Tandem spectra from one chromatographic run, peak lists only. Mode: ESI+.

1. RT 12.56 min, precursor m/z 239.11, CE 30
{57.44, 0.77},{65.66, 0.73},{68.31, 0.70},{68.40, 0.86},{68.46, 0.85},{68.48, 1.00},{71.30, 0.85},{71.36, 0.68},{71.60, 0.72},{74.38, 0.83},{76.97, 0.90},{79.21, 0.73},{79.77, 0.80},{83.15, 0.83},{143.83, 0.77},{232.98, 0.84}

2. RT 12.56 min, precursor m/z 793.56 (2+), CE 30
{119.15, 0.30},{122.74, 0.30},{126.90, 0.35},{132.01, 0.29},{160.47, 0.30},{165.06, 0.31},{171.64, 0.31},{224.89, 1.00},{228.13, 0.27},{238.23, 0.33},{348.48, 0.29},{414.39, 0.40},{449.75, 0.31},{557.90, 0.29},{584.25, 0.33},{732.89, 0.35},{827.07, 0.33},{1003.77, 0.32},{1107.28, 0.38},{1110.21, 0.33},{1294.34, 0.35}

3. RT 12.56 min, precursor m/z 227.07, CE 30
{52.54, 0.42},{56.31, 0.38},{57.35, 0.35},{58.77, 0.52},{58.83, 0.37},{63.38, 0.42},{63.46, 0.67},{66.11, 0.43},{68.67, 0.45},{71.63, 0.52},{83.91, 0.38},{93.88, 0.47},{94.62, 0.46},{99.53, 0.39},{103.43, 0.42},{139.67, 0.41},{161.65, 0.44},{166.79, 0.40},{224.87, 1.00},{225.05, 0.43}

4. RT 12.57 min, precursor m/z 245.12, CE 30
{51.82, 0.91},{52.63, 0.93},{73.29, 0.99},{74.63, 0.90},{79.73, 0.97},{84.55, 0.92},{92.90, 0.91},{96.84, 1.00},{104.66, 0.83},{113.16, 0.87},{127.16, 0.85},{137.82, 0.85},{148.38, 0.85}

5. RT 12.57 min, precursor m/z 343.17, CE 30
{51.94, 0.19},{55.37, 0.18},{57.21, 0.18},{57.68, 0.25},{68.08, 0.25},{68.14, 0.23},{70.99, 0.26},{88.51, 0.21},{92.29, 0.23},{105.62, 0.23},{114.63, 0.20},{126.29, 0.25},{150.31, 0.22},{159.56, 0.32},{195.64, 0.22},{207.86, 0.24},{212.22, 0.21},{222.54, 0.23},{222.62, 1.00},{330.72, 0.22}

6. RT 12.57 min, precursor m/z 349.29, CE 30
{61.09, 0.48},{63.33, 0.39},{63.40, 0.43},{63.45, 0.46},{63.51, 0.43},{66.02, 0.38},{68.75, 0.38},{68.85, 0.41},{71.67, 0.37},{77.08, 0.37},{85.57, 0.40},{130.94, 0.44},{196.27, 0.40},{222.60, 0.81},{222.61, 1.00},{270.70, 0.37},{285.93, 0.42},{289.57, 0.38},{301.48, 0.67},{328.79, 0.40}

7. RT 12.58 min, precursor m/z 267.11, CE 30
{63.15, 0.36},{65.49, 0.41},{74.26, 0.44},{76.84, 0.38},{77.09, 0.37},{77.47, 0.39},{146.64, 0.42},{222.98, 1.00},{222.99, 0.93},{232.24, 0.45}

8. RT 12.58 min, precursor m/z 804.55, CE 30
{60.50, 0.27},{62.96, 0.37},{62.98, 0.31},{71.94, 0.39},{74.13, 0.34},{75.98, 0.31},{84.64, 0.27},{131.81, 0.33},{137.95, 0.33},{140.92, 0.44},{195.21, 0.29},{199.95, 0.31},{233.08, 0.38},{272.75, 0.36},{301.49, 1.00},{433.92, 0.37}

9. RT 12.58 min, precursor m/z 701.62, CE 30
{62.96, 0.33},{63.28, 0.35},{65.47, 0.39},{65.49, 0.38},{65.55, 0.41},{68.19, 0.39},{68.23, 0.40},{71.09, 0.49},{77.38, 0.38},{84.57, 0.38},{105.30, 0.35},{126.29, 0.34},{164.76, 0.42},{176.70, 0.34},{178.59, 0.34},{223.85, 0.38},{223.87, 1.00},{252.79, 0.34},{301.49, 0.41},{370.05, 0.37},{387.53, 0.35},{388.49, 0.34}

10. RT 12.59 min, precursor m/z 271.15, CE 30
{61.19, 0.80},{62.82, 0.83},{62.94, 1.00},{62.97, 0.92},{62.99, 0.88},{85.34, 0.89},{108.78, 0.92},{110.58, 0.83},{111.85, 0.91},{112.06, 0.79},{118.18, 0.89},{122.73, 0.81},{126.27, 0.93},{223.55, 0.91},{261.88, 0.96}

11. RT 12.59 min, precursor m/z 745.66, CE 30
{52.29, 0.18},{52.37, 0.21},{56.58, 0.20},{62.90, 0.21},{65.32, 0.21},{65.38, 0.19},{65.45, 0.21},{65.72, 0.20},{66.11, 0.20},{70.97, 0.26},{80.78, 0.22},{106.23, 0.22},{141.41, 0.20},{146.66, 0.18},{155.50, 0.20},{184.59, 0.20},{222.60, 1.00},{272.01, 0.21},{280.84, 0.20},{301.49, 0.32},{327.99, 0.23},{698.00, 0.26}

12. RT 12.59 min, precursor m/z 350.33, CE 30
{58.70, 0.27},{59.89, 0.26},{61.13, 0.24},{66.08, 0.31},{66.08, 0.26},{68.36, 0.26},{68.79, 0.34},{68.81, 0.25},{68.81, 0.27},{73.77, 0.26},{103.24, 0.24},{124.87, 0.24},{159.49, 0.26},{210.59, 0.28},{222.59, 1.00},{222.60, 0.50},{235.49, 0.28},{245.87, 0.28},{301.49, 0.27},{312.35, 0.27},{315.89, 0.27},{350.15, 0.26}

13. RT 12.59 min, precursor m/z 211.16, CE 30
{52.41, 0.71},{54.57, 0.88},{58.89, 0.82},{65.05, 0.79},{65.10, 0.75},{67.73, 1.00},{76.85, 0.91},{92.19, 0.96},{93.17, 0.76},{105.35, 0.77},{106.76, 0.78},{115.75, 0.75}

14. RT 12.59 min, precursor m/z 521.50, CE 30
{65.00, 0.38},{67.64, 0.43},{67.70, 0.39},{69.61, 0.40},{70.51, 0.45},{71.33, 0.47},{83.87, 0.43},{87.07, 0.38},{88.06, 0.44},{103.24, 0.42},{105.79, 0.39},{115.83, 0.43},{118.50, 0.41},{156.89, 0.42},{180.07, 0.39},{185.61, 0.39},{212.80, 0.46},{225.26, 1.00},{252.93, 0.38},{284.78, 0.45},{312.01, 0.47},{385.62, 0.44}

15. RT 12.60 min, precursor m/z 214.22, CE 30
{54.53, 0.54},{62.47, 0.68},{63.46, 0.53},{63.52, 0.54},{64.99, 0.69},{65.61, 0.58},{67.67, 0.66},{70.52, 1.00},{73.58, 0.88},{76.83, 0.71},{111.93, 0.67},{118.97, 0.61},{164.97, 0.57},{174.08, 0.64},{207.40, 0.58}

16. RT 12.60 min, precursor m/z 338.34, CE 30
{52.27, 0.30},{55.38, 0.28},{55.84, 0.28},{68.31, 0.27},{68.48, 0.28},{77.71, 0.41},{213.56, 0.29},{222.76, 1.00},{242.77, 0.37}

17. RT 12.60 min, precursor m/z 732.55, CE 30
{63.10, 0.44},{63.11, 0.43},{68.28, 0.48},{68.33, 0.38},{68.35, 0.42},{71.23, 0.37},{77.23, 0.43},{81.02, 0.40},{88.73, 0.38},{93.10, 0.46},{112.35, 0.39},{116.88, 0.42},{212.27, 0.36},{212.61, 0.37},{282.88, 0.39},{286.63, 0.39},{295.34, 0.36},{301.48, 1.00},{303.06, 0.42},{338.96, 0.45},{457.96, 0.39},{510.22, 0.40}

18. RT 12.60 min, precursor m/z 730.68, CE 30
{51.72, 0.40},{56.08, 0.38},{57.60, 0.35},{57.97, 0.33},{58.67, 0.35},{63.04, 0.35},{65.57, 0.33},{68.35, 0.41},{74.50, 0.35},{92.95, 0.36},{107.81, 0.33},{132.81, 0.35},{136.45, 0.36},{174.31, 0.35},{188.44, 0.33},{224.29, 1.00},{289.28, 0.38},{303.22, 0.35},{344.47, 0.36},{349.31, 0.37},{495.16, 0.35},{627.15, 0.38}

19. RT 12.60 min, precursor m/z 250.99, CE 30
{60.02, 0.39},{61.23, 0.37},{63.70, 0.42},{66.04, 0.33},{66.24, 0.42},{68.98, 0.34},{69.04, 0.30},{71.86, 0.39},{77.98, 0.33},{89.27, 0.34},{110.31, 0.35},{111.22, 0.37},{114.68, 0.34},{138.01, 0.33},{145.57, 0.32},{151.96, 0.36},{175.87, 0.43},{224.28, 1.00}

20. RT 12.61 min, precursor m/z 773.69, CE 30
{63.01, 0.49},{63.03, 0.45},{63.09, 0.44},{65.57, 0.42},{65.58, 0.46},{68.26, 0.47},{68.28, 0.44},{68.29, 0.44},{74.27, 0.46},{74.30, 0.44},{80.96, 0.47},{83.60, 0.43},{87.19, 0.44},{96.58, 0.49},{119.86, 0.57},{148.88, 0.47},{158.10, 0.45},{161.37, 0.43},{166.81, 0.46},{167.27, 0.48},{201.50, 0.42},{225.61, 1.00}

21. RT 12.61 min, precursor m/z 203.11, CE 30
{62.99, 0.78},{63.00, 0.94},{63.01, 0.82},{63.02, 0.75},{65.51, 0.85},{65.54, 0.83},{65.55, 0.94},{65.59, 0.76},{65.61, 0.74},{68.24, 0.94},{68.70, 0.81},{115.25, 1.00},{116.52, 0.89},{119.66, 0.78},{161.68, 0.91},{170.21, 0.82},{182.27, 0.84}

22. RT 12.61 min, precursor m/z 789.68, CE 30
{55.78, 0.18},{60.33, 0.17},{65.55, 0.19},{66.49, 0.16},{68.24, 0.21},{69.03, 0.17},{70.99, 0.16},{71.09, 0.19},{77.40, 0.20},{77.50, 0.25},{88.45, 0.19},{99.75, 0.17},{116.32, 0.16},{137.97, 0.20},{158.53, 0.18},{179.50, 0.18},{222.10, 1.00},{261.02, 0.18},{301.49, 0.35},{307.17, 0.18},{351.39, 0.18},{357.92, 0.20}

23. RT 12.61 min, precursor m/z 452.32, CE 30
{59.74, 0.15},{63.48, 0.17},{65.92, 0.16},{66.01, 0.22},{68.67, 0.18},{68.82, 0.15},{69.00, 0.19},{80.67, 0.16},{115.83, 0.18},{129.56, 0.17},{158.14, 0.16},{161.41, 0.17},{210.69, 0.17},{217.44, 0.17},{221.58, 1.00},{301.50, 0.23},{443.99, 0.18}

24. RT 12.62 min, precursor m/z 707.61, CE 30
{53.50, 0.12},{60.67, 0.13},{65.61, 0.12},{65.66, 0.14},{65.69, 0.15},{68.16, 0.13},{68.19, 0.12},{68.39, 0.12},{69.83, 0.12},{74.34, 0.15},{88.35, 0.15},{221.11, 1.00},{251.48, 0.15},{301.48, 0.20},{301.50, 0.15},{329.76, 0.13},{459.89, 0.12},{480.41, 0.14},{670.75, 0.14}

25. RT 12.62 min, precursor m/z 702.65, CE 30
{50.68, 0.45},{56.14, 0.44},{58.19, 0.45},{58.29, 0.40},{61.92, 0.42},{65.40, 0.47},{65.48, 0.43},{68.11, 0.65},{73.36, 0.40},{77.30, 0.50},{108.87, 0.43},{153.58, 0.46},{177.78, 0.54},{181.92, 0.54},{225.17, 1.00},{247.60, 0.45},{296.80, 0.46},{297.48, 0.45},{336.53, 0.46},{366.32, 0.45},{391.38, 0.48},{608.25, 0.46}

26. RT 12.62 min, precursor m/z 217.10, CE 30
{69.55, 0.81},{78.41, 0.92},{84.55, 0.82},{89.69, 0.74},{91.59, 0.69},{91.59, 0.75},{92.91, 0.84},{96.28, 0.72},{98.14, 0.75},{100.07, 0.78},{104.26, 0.69},{107.45, 0.66},{112.46, 0.70},{115.25, 0.80},{140.14, 1.00},{140.40, 0.88},{141.67, 0.89},{142.00, 0.66},{143.32, 0.78},{186.69, 0.83}

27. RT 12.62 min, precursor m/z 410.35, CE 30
{58.76, 0.27},{61.60, 0.27},{63.62, 0.30},{74.81, 0.27},{80.87, 0.27},{81.05, 0.32},{88.64, 0.30},{92.29, 0.28},{133.89, 0.28},{136.81, 0.28},{138.12, 0.30},{200.01, 0.29},{207.32, 0.30},{221.93, 1.00},{221.94, 0.65},{226.20, 0.33},{272.82, 0.29},{279.35, 0.35},{292.37, 0.29},{301.49, 0.34},{310.28, 0.31},{319.08, 0.26}

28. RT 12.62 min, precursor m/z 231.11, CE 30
{51.17, 0.19},{59.73, 0.19},{66.67, 0.21},{68.11, 0.27},{68.18, 0.19},{68.18, 0.18},{71.09, 0.20},{74.08, 0.20},{74.14, 0.23},{76.07, 0.20},{92.20, 0.22},{96.36, 0.19},{116.69, 0.21},{124.53, 0.18},{134.89, 0.20},{146.65, 0.24},{148.83, 0.23},{153.69, 0.21},{159.77, 0.22},{196.69, 0.21},{222.41, 1.00}

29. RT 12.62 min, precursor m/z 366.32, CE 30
{50.49, 0.24},{55.31, 0.25},{55.44, 0.23},{57.85, 0.26},{58.34, 0.24},{63.05, 0.23},{65.43, 0.22},{66.35, 0.24},{68.13, 0.21},{68.22, 0.35},{71.02, 0.25},{71.15, 0.29},{71.28, 0.24},{74.17, 0.24},{83.56, 0.24},{92.92, 0.32},{221.69, 1.00},{221.70, 0.53},{241.81, 0.27},{301.49, 0.41},{357.18, 0.28}

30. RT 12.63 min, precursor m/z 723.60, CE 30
{57.98, 0.38},{58.31, 0.33},{65.52, 0.40},{65.56, 0.38},{65.57, 0.41},{73.80, 0.41},{77.48, 0.37},{80.90, 0.37},{88.63, 0.37},{92.52, 0.37},{107.85, 0.37},{165.32, 0.34},{166.16, 0.37},{175.10, 0.36},{186.13, 0.42},{225.68, 1.00},{272.57, 0.44},{426.13, 0.38},{514.35, 0.43},{524.78, 0.48},{581.39, 0.39}

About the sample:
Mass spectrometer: Thermo Q Exactive HF-X Orbitrap
Preparation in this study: Plasma fractionated by FPLC (Superose 6); lipids extracted with MTBE/methanol/water with SPLASH internal standard; reversed-phase C30 LC-MS, Q Exactive HF-X, polarity switching, 200-1400 m/z.
Method: reversed phase C30, polarity switching
Run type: pooled QC
Sample: sec fraction: QC Pool; sample source: Plasma VLDL Fraction; material: Blood (plasma)
Title: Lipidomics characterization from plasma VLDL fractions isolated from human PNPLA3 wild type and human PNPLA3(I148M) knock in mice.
